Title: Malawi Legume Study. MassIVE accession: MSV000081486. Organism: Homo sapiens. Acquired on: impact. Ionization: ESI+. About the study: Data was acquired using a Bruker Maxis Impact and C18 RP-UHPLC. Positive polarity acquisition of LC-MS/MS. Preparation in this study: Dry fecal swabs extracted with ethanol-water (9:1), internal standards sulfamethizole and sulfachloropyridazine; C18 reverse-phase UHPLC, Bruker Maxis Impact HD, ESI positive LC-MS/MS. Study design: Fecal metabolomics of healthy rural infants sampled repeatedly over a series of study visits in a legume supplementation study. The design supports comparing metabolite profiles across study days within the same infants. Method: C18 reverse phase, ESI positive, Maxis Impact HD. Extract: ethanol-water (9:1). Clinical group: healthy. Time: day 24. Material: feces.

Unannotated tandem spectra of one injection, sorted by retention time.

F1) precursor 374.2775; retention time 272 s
131.085|21, 133.103|25, 145.101|63, 147.118|31, 157.101|35, 159.117|58, 171.117|30, 183.116|25, 185.133|44, 197.134|25, 199.147|42, 211.149|25, 213.165|64, 227.143|25, 227.181|40, 239.180|93, 245.154|73, 247.169|26, 254.204|56, 255.210|25, 273.186|32, 319.239|27, 337.253|61, 355.263|999, 356.266|243, 357.270|41, 374.278|107

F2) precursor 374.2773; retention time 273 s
119.085|34, 131.085|37, 145.101|71, 147.116|31, 157.102|43, 159.117|63, 161.132|22, 171.117|35, 173.132|25, 183.118|23, 185.133|48, 197.133|30, 199.148|67, 213.164|73, 227.144|28, 227.179|50, 239.180|105, 240.183|29, 245.154|80, 254.204|71, 255.209|28, 273.186|41, 319.241|22, 337.253|61, 355.263|999, 356.267|291, 357.271|29, 374.277|84

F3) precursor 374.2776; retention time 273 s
119.085|33, 133.101|21, 145.101|54, 147.116|30, 157.101|20, 159.118|56, 161.132|26, 171.116|36, 173.132|27, 183.118|21, 185.132|38, 199.148|52, 213.164|58, 227.145|31, 227.181|37, 239.180|99, 240.185|21, 245.154|72, 247.170|24, 254.202|61, 255.207|23, 273.185|31, 319.241|25, 337.254|54, 355.263|999, 356.266|288, 357.270|35, 374.277|100

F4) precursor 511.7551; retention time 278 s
85.031|47, 95.088|62, 119.090|49, 142.014|52, 158.993|53, 161.137|78, 175.152|71, 185.011|65, 191.179|62, 201.164|60, 203.169|59, 219.020|62, 279.039|108, 280.055|71, 294.017|49, 381.317|55, 381.663|52, 407.143|53, 411.341|56, 448.085|49, 481.083|110, 482.090|110, 491.236|113, 491.736|141, 500.243|999, 500.754|494, 501.220|52, 501.256|224

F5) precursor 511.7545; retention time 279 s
129.058|118, 130.062|83, 142.029|115, 163.941|83, 175.147|109, 185.007|157, 205.192|142, 215.182|103, 247.014|86, 263.158|86, 279.034|121, 291.982|145, 293.208|89, 365.117|92, 367.837|89, 381.033|95, 457.272|98, 463.183|92, 466.808|89, 481.093|142, 491.242|163, 491.751|154, 500.241|999, 500.745|426, 501.249|275, 502.226|86, 509.353|109, 511.751|180

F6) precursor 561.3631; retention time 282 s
81.070|70, 89.062|88, 117.094|97, 129.073|88, 140.979|61, 181.125|85, 215.182|73, 218.123|125, 223.112|64, 229.052|100, 265.045|91, 265.135|110, 334.957|85, 337.108|149, 357.301|122, 363.904|88, 383.032|73, 423.055|64, 440.296|64, 443.695|85, 446.283|64, 451.271|67, 499.245|64, 511.043|131, 537.011|104, 549.224|79, 557.264|94, 561.363|999

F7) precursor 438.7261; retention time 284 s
119.085|37, 158.998|38, 163.148|35, 170.994|38, 175.148|64, 180.997|51, 185.009|38, 189.003|39, 199.026|37, 207.037|47, 219.171|46, 263.042|42, 267.164|38, 279.034|151, 335.031|153, 353.045|78, 387.685|36, 418.212|69, 418.928|41, 420.215|41, 421.169|41, 427.112|44, 427.162|66, 427.218|999, 427.651|41, 427.716|448, 428.223|39, 429.219|47

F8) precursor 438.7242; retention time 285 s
90.978|139, 99.995|105, 109.026|122, 121.098|95, 124.075|91, 133.101|115, 158.998|102, 161.126|112, 168.018|91, 189.010|169, 189.177|112, 191.190|146, 207.036|210, 220.017|91, 258.971|156, 279.041|335, 317.983|95, 335.025|494, 341.308|91, 400.318|166, 410.454|108, 418.182|98, 418.222|95, 427.217|999, 427.721|786, 428.212|115, 437.202|105, 438.720|125

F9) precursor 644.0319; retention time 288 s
136.990|509, 146.095|641, 150.030|528, 159.148|452, 184.888|566, 187.108|999, 215.133|603, 242.111|867, 247.932|509, 259.125|452, 284.104|471, 360.285|471, 363.042|735, 373.035|603, 385.039|622, 408.921|546, 443.137|735, 514.148|490, 542.267|546, 559.058|509, 570.165|679, 571.130|490, 581.189|792, 597.970|754, 601.122|471, 630.179|528, 641.085|509, 642.311|810

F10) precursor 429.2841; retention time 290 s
109.103|112, 145.096|84, 190.162|67, 199.146|56, 210.894|90, 241.007|51, 241.195|62, 243.178|70, 248.003|56, 248.208|51, 254.203|59, 257.177|65, 269.889|53, 275.931|53, 284.203|84, 287.072|81, 296.092|59, 313.197|59, 329.209|79, 337.035|51, 349.293|53, 355.329|59, 360.995|53, 395.256|51, 399.258|51, 413.292|138, 413.676|118, 429.282|999

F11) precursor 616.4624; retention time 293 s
117.094|384, 175.136|735, 206.966|240, 229.915|360, 243.941|768, 245.937|759, 246.918|375, 247.934|303, 248.917|586, 269.934|245, 274.935|279, 287.945|692, 290.932|322, 311.949|428, 331.955|562, 349.955|259, 393.969|466, 413.229|259, 431.264|259, 455.980|274, 457.992|293, 465.333|245, 475.997|288, 511.204|255, 540.002|999, 558.023|255, 599.438|898, 616.454|802

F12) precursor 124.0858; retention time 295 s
83.058|47, 84.959|47, 95.050|55, 107.042|57, 107.064|59, 109.026|61, 124.087|999

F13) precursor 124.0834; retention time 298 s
83.058|44, 84.958|38, 124.087|999

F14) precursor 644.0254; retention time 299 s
99.045|764, 117.034|941, 124.079|999, 125.992|735, 132.974|941, 134.018|647, 149.132|794, 161.057|764, 165.057|705, 206.116|705, 238.103|617, 267.038|911, 269.091|705, 290.117|705, 303.244|823, 310.894|764, 327.172|705, 351.070|647, 353.064|764, 385.198|823, 437.051|941, 452.051|735, 457.017|823, 533.395|911, 543.927|764, 556.999|617, 599.385|735, 642.276|735

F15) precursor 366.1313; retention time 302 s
116.073|509, 123.097|321, 124.078|321, 145.951|415, 149.129|302, 159.122|565, 161.105|565, 185.038|471, 188.149|358, 190.012|585, 192.039|302, 197.108|717, 201.018|377, 212.991|490, 215.028|999, 228.975|377, 246.929|415, 255.234|339, 257.155|358, 289.935|528, 298.120|358, 309.183|434, 311.166|396, 316.996|490, 323.138|528, 337.176|377, 339.219|547, 359.256|453

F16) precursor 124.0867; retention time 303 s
123.040|66, 123.079|55, 123.092|45, 124.041|111, 124.086|999

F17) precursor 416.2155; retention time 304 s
91.039|21, 119.086|999, 120.087|104, 135.081|128, 137.131|29, 225.160|37, 262.077|30, 312.993|32, 323.977|26, 353.189|21, 373.456|28, 379.024|29, 408.162|21, 408.245|25

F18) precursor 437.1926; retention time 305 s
85.026|81, 91.053|59, 114.948|81, 134.106|64, 149.132|86, 157.100|81, 164.048|72, 173.131|86, 187.155|70, 239.093|81, 241.059|70, 267.210|86, 269.072|70, 299.257|64, 317.824|64, 321.240|94, 339.223|62, 365.149|64, 366.905|64, 378.965|64, 387.329|70, 397.024|75, 398.481|62, 405.256|64, 419.342|83, 430.238|105, 435.005|64, 437.196|999

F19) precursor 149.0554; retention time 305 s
102.012|368, 105.031|999, 109.023|578, 130.011|421, 130.049|456, 138.026|456

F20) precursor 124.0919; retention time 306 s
95.086|999, 108.062|566

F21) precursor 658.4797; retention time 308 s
77.061|85, 115.075|119, 117.092|999, 118.094|61, 138.057|58, 140.071|61, 162.109|58, 164.905|75, 175.134|589, 190.933|85, 197.985|61, 219.068|58, 222.070|90, 233.178|228, 245.185|80, 291.217|73, 313.149|63, 321.017|65, 324.838|63, 445.176|68, 459.522|75, 483.360|61, 499.697|61, 507.224|80, 519.028|63, 531.187|68, 641.228|68, 655.801|61

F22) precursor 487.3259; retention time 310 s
107.086|80, 155.014|229, 162.101|77, 166.121|51, 171.126|115, 172.074|56, 208.011|49, 212.932|103, 213.115|54, 215.091|47, 225.214|82, 239.244|61, 302.225|75, 313.263|61, 314.281|68, 349.171|61, 358.178|61, 398.209|59, 424.258|59, 438.058|68, 445.278|49, 447.101|56, 455.127|51, 465.179|51, 469.176|49, 471.259|65, 485.715|51, 487.330|999

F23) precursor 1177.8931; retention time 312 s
215.180|21, 275.205|29, 339.270|31, 357.281|999, 358.284|282, 359.291|41, 375.292|100, 376.293|23, 393.299|23, 785.599|282, 786.601|148, 787.606|43

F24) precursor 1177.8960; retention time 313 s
159.133|41, 177.170|49, 189.164|59, 195.149|50, 209.156|40, 216.189|52, 225.829|44, 257.229|37, 289.214|42, 339.268|62, 357.281|999, 358.281|142, 359.295|86, 375.286|106, 376.297|101, 415.298|39, 723.258|38, 751.887|43, 763.319|31, 768.607|38, 785.599|240, 786.607|191, 788.602|33, 791.070|34, 824.049|33, 949.340|31, 961.808|33, 1083.039|37

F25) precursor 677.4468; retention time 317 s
85.103|72, 118.083|79, 120.091|93, 193.135|60, 230.125|62, 244.096|67, 281.039|50, 330.050|76, 335.223|55, 337.107|134, 348.175|50, 356.204|60, 365.141|334, 407.039|52, 487.334|50, 491.252|69, 537.474|52, 577.266|60, 577.885|57, 579.398|60, 602.344|86, 614.508|79, 617.029|50, 629.174|55, 640.235|64, 674.435|57, 674.502|67, 677.446|999

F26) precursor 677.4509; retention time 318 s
170.088|77, 175.133|54, 200.825|64, 245.034|54, 275.028|77, 278.978|64, 282.864|66, 312.259|56, 329.206|74, 337.117|120, 349.246|59, 353.260|64, 355.240|74, 365.140|271, 378.654|84, 451.114|61, 482.295|72, 498.288|59, 498.583|54, 513.853|72, 520.517|72, 520.807|54, 539.374|56, 573.287|69, 596.539|74, 626.956|61, 639.459|61, 677.454|999

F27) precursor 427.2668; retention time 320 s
103.053|103, 125.000|93, 125.102|72, 128.951|82, 135.104|82, 140.074|100, 147.118|86, 155.014|82, 180.013|96, 204.981|124, 210.052|86, 243.089|93, 244.110|89, 247.231|79, 254.249|196, 285.242|999, 286.246|100, 287.251|86, 297.859|79, 312.875|106, 347.966|86, 370.118|82, 378.753|89, 383.966|103, 384.105|103, 396.825|82, 408.226|144, 422.188|93

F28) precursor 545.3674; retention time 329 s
89.060|89, 104.108|85, 123.116|68, 133.099|82, 160.974|72, 163.119|75, 164.128|102, 177.129|150, 181.089|109, 213.162|102, 216.055|92, 234.112|68, 275.190|72, 280.949|82, 337.099|85, 362.327|72, 365.103|102, 398.746|72, 405.048|78, 425.181|68, 426.037|119, 436.074|82, 455.133|72, 525.842|123, 542.395|82, 543.269|72, 543.314|82, 545.367|999

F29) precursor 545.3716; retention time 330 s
148.005|65, 177.026|51, 184.071|68, 190.926|49, 215.148|56, 243.983|82, 247.127|61, 253.111|49, 257.940|49, 258.107|47, 286.059|54, 337.183|47, 353.190|72, 356.197|49, 377.228|47, 384.248|47, 389.266|75, 398.842|54, 405.148|54, 409.052|91, 484.547|70, 487.299|68, 494.017|82, 494.316|54, 500.243|47, 519.205|49, 542.226|47, 545.370|999

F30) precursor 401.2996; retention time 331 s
117.963|441, 148.060|324, 157.099|337, 161.131|428, 176.896|311, 194.989|337, 197.012|324, 203.092|298, 219.183|311, 225.169|311, 227.181|441, 253.075|363, 271.207|311, 273.188|415, 285.066|324, 288.994|311, 293.073|324, 309.296|311, 312.196|350, 358.148|324, 361.198|311, 376.968|441, 379.004|376, 383.304|999, 383.334|597, 387.261|311, 399.279|402, 399.312|934

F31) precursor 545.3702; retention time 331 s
95.090|90, 115.075|96, 140.917|63, 154.977|75, 182.202|111, 199.974|66, 203.146|72, 205.084|72, 208.000|72, 210.119|75, 226.074|63, 241.076|111, 288.024|78, 311.134|75, 350.989|63, 355.268|84, 390.107|72, 397.041|63, 444.244|90, 456.807|63, 473.061|87, 484.120|75, 487.030|72, 501.279|72, 531.271|96, 537.071|126, 543.241|66, 545.375|999

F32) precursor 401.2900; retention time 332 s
115.968|93, 124.074|64, 136.004|106, 144.018|64, 149.088|109, 169.096|115, 189.078|122, 199.071|83, 209.078|93, 221.024|64, 228.974|86, 232.068|131, 257.244|77, 264.941|90, 273.997|80, 289.149|80, 300.919|102, 307.962|70, 326.313|80, 357.006|96, 373.956|64, 383.290|67, 384.289|74, 387.013|67, 390.021|86, 399.236|99, 399.309|282, 401.295|999

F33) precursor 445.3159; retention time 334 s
108.077|64, 141.995|46, 149.058|54, 161.961|78, 165.100|70, 172.955|48, 213.031|54, 270.107|70, 279.161|72, 281.067|78, 286.974|51, 286.997|62, 287.197|75, 297.056|86, 300.084|64, 307.277|86, 311.148|59, 330.978|72, 350.196|67, 372.026|59, 385.186|72, 407.084|75, 426.219|67, 436.350|78, 442.239|67, 443.303|46, 443.333|48, 445.316|999

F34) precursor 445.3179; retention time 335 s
109.071|47, 123.105|82, 130.049|71, 145.110|71, 148.088|97, 171.967|74, 207.099|85, 215.126|68, 217.148|50, 219.881|56, 228.057|47, 228.982|91, 257.926|53, 302.269|71, 303.024|94, 331.093|82, 334.108|85, 379.071|77, 380.311|47, 382.024|62, 401.159|77, 407.280|53, 442.743|106, 442.986|50, 443.220|94, 443.340|62, 445.319|999

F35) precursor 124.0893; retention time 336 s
84.054|72, 107.059|25, 124.088|999

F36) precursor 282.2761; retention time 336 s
82.066|528, 84.056|452, 105.068|434, 128.067|452, 131.087|339, 136.921|415, 153.128|396, 154.944|565, 166.908|509, 169.103|339, 175.040|509, 190.961|339, 205.121|528, 211.974|622, 214.991|547, 215.017|471, 219.129|452, 232.950|358, 247.178|528, 252.272|999, 253.161|641, 253.275|396, 254.279|622, 255.172|358, 257.076|509, 263.242|415, 266.260|452, 280.140|509

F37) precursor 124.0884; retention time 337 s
83.060|49, 124.088|999

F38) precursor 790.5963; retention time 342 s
115.075|226, 117.091|349, 131.088|236, 168.039|669, 175.133|226, 184.073|716, 189.113|245, 233.158|236, 233.188|405, 238.006|302, 253.029|245, 255.170|245, 300.931|245, 303.963|245, 328.182|292, 337.203|386, 353.101|273, 407.310|273, 459.179|217, 489.021|302, 518.328|302, 522.279|358, 661.446|311, 718.938|226, 773.552|320, 787.385|519, 789.040|283, 790.588|999

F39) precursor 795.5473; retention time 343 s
89.061|24, 100.084|26, 117.997|24, 165.019|25, 173.002|28, 184.076|26, 237.001|26, 239.121|21, 259.108|31, 280.129|34, 287.161|24, 292.935|26, 326.803|28, 346.989|26, 371.213|24, 393.728|24, 451.340|21, 531.583|26, 538.520|34, 539.528|23, 545.369|26, 554.253|24, 626.294|32, 636.987|21, 741.455|27, 791.585|21, 793.223|46, 795.550|999

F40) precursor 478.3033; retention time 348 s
95.082|47, 98.986|47, 104.099|40, 121.100|61, 137.094|44, 163.014|40, 164.011|49, 198.053|49, 213.017|49, 269.925|54, 270.794|45, 306.288|165, 313.298|41, 337.107|37, 337.224|52, 337.277|999, 338.282|231, 339.218|41, 340.344|47, 348.028|40, 415.220|46, 417.249|58, 418.258|45, 453.188|36, 460.284|243, 462.077|49, 462.321|56, 476.274|154

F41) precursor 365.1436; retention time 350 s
123.002|80, 126.022|61, 137.044|44, 149.015|44, 243.059|66, 243.100|53, 251.099|58, 255.207|55, 265.134|53, 283.224|108, 285.989|47, 324.828|50, 325.169|69, 335.173|64, 349.279|133, 360.893|47, 363.178|77, 365.140|999

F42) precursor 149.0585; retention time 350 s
92.049|83, 105.032|63, 115.016|66, 130.089|68, 149.060|999

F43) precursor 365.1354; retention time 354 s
83.047|80, 86.097|80, 103.124|64, 136.932|67, 156.079|51, 176.084|91, 184.090|64, 203.145|64, 209.146|61, 238.294|53, 241.102|53, 244.100|51, 247.926|77, 289.002|77, 300.162|56, 304.148|67, 307.132|59, 307.260|83, 309.175|48, 317.176|64, 330.040|72, 350.348|48, 363.178|48, 365.138|999

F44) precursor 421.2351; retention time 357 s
84.081|50, 140.039|32, 146.980|102, 156.079|45, 194.084|33, 214.103|48, 241.174|30, 252.268|83, 254.956|30, 275.131|35, 294.880|50, 294.994|48, 299.690|39, 300.911|38, 321.146|125, 322.101|35, 322.138|62, 324.317|30, 333.126|35, 333.163|36, 380.219|33, 384.101|44, 399.046|45, 408.187|63, 415.374|36, 419.096|39, 419.185|115, 421.236|999

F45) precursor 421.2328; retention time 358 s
86.097|92, 105.072|71, 146.983|95, 179.012|85, 180.995|139, 182.083|85, 198.996|92, 206.927|78, 221.047|112, 231.091|75, 245.003|68, 252.276|190, 263.161|88, 270.286|136, 321.155|102, 334.798|71, 352.237|133, 355.161|92, 355.234|166, 356.313|75, 369.139|109, 377.151|92, 386.045|109, 389.029|95, 404.226|95, 406.314|82, 419.187|897, 421.234|999

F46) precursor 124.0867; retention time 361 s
123.056|70, 123.092|131, 124.036|44, 124.088|999

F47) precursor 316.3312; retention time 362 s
75.045|49, 97.101|42, 105.019|53, 105.033|36, 132.067|72, 137.136|45, 149.029|98, 149.060|999, 150.019|45, 150.066|193, 155.090|47, 163.068|64, 168.149|53, 184.071|38, 191.096|44, 204.091|55, 254.288|40, 266.970|47, 268.283|42, 270.282|51, 272.287|38, 272.943|61, 285.290|57, 288.061|51, 298.316|375, 299.313|78, 314.098|38, 314.314|157

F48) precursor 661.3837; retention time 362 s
117.086|59, 133.103|99, 159.121|92, 163.153|69, 177.056|89, 279.975|66, 299.262|72, 317.032|122, 337.099|59, 343.223|66, 356.749|89, 357.161|66, 376.269|79, 416.031|62, 439.209|72, 453.341|69, 467.223|79, 476.144|62, 484.294|59, 493.280|99, 516.187|82, 534.777|66, 538.252|59, 540.352|79, 568.046|59, 594.092|62, 658.094|66, 661.377|999

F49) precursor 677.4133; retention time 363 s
103.125|50, 184.076|130, 220.938|57, 226.956|52, 242.276|57, 275.973|57, 280.280|76, 298.175|88, 321.178|55, 333.041|55, 337.106|124, 339.721|65, 341.029|71, 355.006|61, 365.084|97, 365.131|134, 409.061|55, 426.218|65, 426.383|80, 466.140|57, 536.548|82, 537.485|65, 591.337|65, 593.162|55, 631.399|105, 646.308|88, 657.371|69, 677.414|999

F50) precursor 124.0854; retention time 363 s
107.846|34, 114.967|32, 124.088|999

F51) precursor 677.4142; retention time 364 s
87.043|141, 160.035|86, 184.074|287, 273.259|65, 313.269|65, 317.026|83, 320.130|70, 337.085|154, 356.971|65, 365.133|185, 365.226|91, 366.151|97, 367.127|73, 369.661|65, 442.505|68, 498.274|68, 511.041|65, 511.158|83, 518.328|68, 536.542|133, 538.519|130, 560.327|78, 585.402|78, 626.040|86, 631.338|68, 632.402|78, 674.475|83, 677.410|999
